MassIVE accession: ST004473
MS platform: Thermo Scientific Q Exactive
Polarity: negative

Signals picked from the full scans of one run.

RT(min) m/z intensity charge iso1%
11.47 207.058 2.6e5 - -
11.47 475.134 1.5e5 - -
11.47 259.077 5.7e4 - -
11.47 245.043 3.6e4 - -
11.50 103.022 2.7e5 - -
11.50 130.135 1.7e5 - -
11.50 221.157 1.5e5 - -
11.50 249.069 1.0e5 - -
11.50 288.054 6.6e4 - -
11.50 350.155 6.3e4 - -
11.50 380.147 5.1e4 - -
11.50 223.156 5.1e4 - -
11.50 116.969 4.6e4 - -
11.50 85.018 4.0e4 - -
11.50 228.205 3.6e4 - -
11.52 244.973 3.1e5 - -
11.52 158.939 1.9e5 - -
11.52 174.038 1.8e5 - -
11.52 158.034 1.7e5 - -
11.52 185.104 1.3e5 - -
11.52 325.185 1.1e5 - -
11.52 365.147 9.9e4 - -
11.52 269.059 8.6e4 - -
11.52 158.082 6.5e4 - -
11.52 339.200 6.4e4 - -
11.52 301.152 5.4e4 - -
11.52 287.090 4.9e4 - -
11.52 121.032 4.5e4 - -
11.54 75.009 4.2e5 - -
11.54 76.039 4.1e5 - -
11.54 131.035 1.5e5 - -
11.54 266.076 5.9e4 - -
11.54 377.913 5.6e4 - -
11.54 182.066 5.0e4 - -
11.54 543.192 4.9e4 - -
11.54 124.053 4.3e4 - -
11.57 118.000 4.1e5 - -
11.57 222.047 3.9e5 - -
11.57 357.109 2.4e5 1 10
11.57 116.112 1.3e5 - -
11.57 311.169 1.1e5 - -
11.57 343.075 8.8e4 - -
11.57 145.003 8.1e4 - -
11.57 110.976 6.2e4 - -
11.57 225.054 6.1e4 - -
11.57 207.031 5.5e4 - -
11.57 159.939 5.3e4 - -
11.57 303.012 5.1e4 - -
11.59 205.051 2.6e5 - -
11.59 142.051 9.0e4 - -
11.59 326.097 7.5e4 - -
11.59 545.208 6.1e4 - -
11.59 452.160 6.0e4 - -
11.59 87.020 5.6e4 - -
11.59 195.051 5.2e4 - -
11.59 107.053 4.4e4 - -
11.61 564.225 3.8e5 - -
11.61 110.045 2.4e5 - -
11.61 201.071 1.7e5 - -
11.61 151.059 1.2e5 - -
11.61 251.048 1.1e5 - -
11.61 365.140 1.0e5 - -
11.61 334.128 9.8e4 - -
11.61 161.046 9.5e4 - -
11.61 121.033 8.4e4 - -
11.61 275.108 8.2e4 - -
11.61 135.030 7.3e4 - -
11.61 90.046 6.3e4 - -
11.61 353.150 4.9e4 - -
11.64 393.142 4.2e5 - -
11.64 117.033 4.1e5 - -
11.64 186.077 2.4e5 - -
11.64 370.935 1.7e5 - -
11.64 183.994 1.4e5 - -
11.64 148.998 1.1e5 - -
11.64 220.950 1.0e5 - -
11.64 165.059 9.3e4 - -
11.64 413.116 8.0e4 - -
11.64 397.156 7.7e4 - -
11.64 247.077 7.4e4 - -
11.64 143.035 6.3e4 - -
11.64 513.184 5.6e4 - -
11.64 155.071 5.0e4 - -
11.64 84.009 4.8e4 - -
11.66 135.048 4.2e5 - -
11.66 309.132 4.1e5 - -
11.66 75.008 3.9e5 - -
11.66 369.153 3.5e5 - -
11.66 377.139 3.2e5 - -
11.66 453.163 2.7e5 - -
11.66 88.040 2.6e5 - -
11.66 379.380 2.6e5 - -
11.66 371.387 2.5e5 - -
11.66 433.160 2.1e5 - -
11.66 373.126 1.6e5 - -
11.66 317.118 1.6e5 - -
11.66 278.118 1.3e5 - -
11.66 130.041 1.2e5 - -
11.66 265.148 9.9e4 - -
11.66 230.078 9.3e4 - -
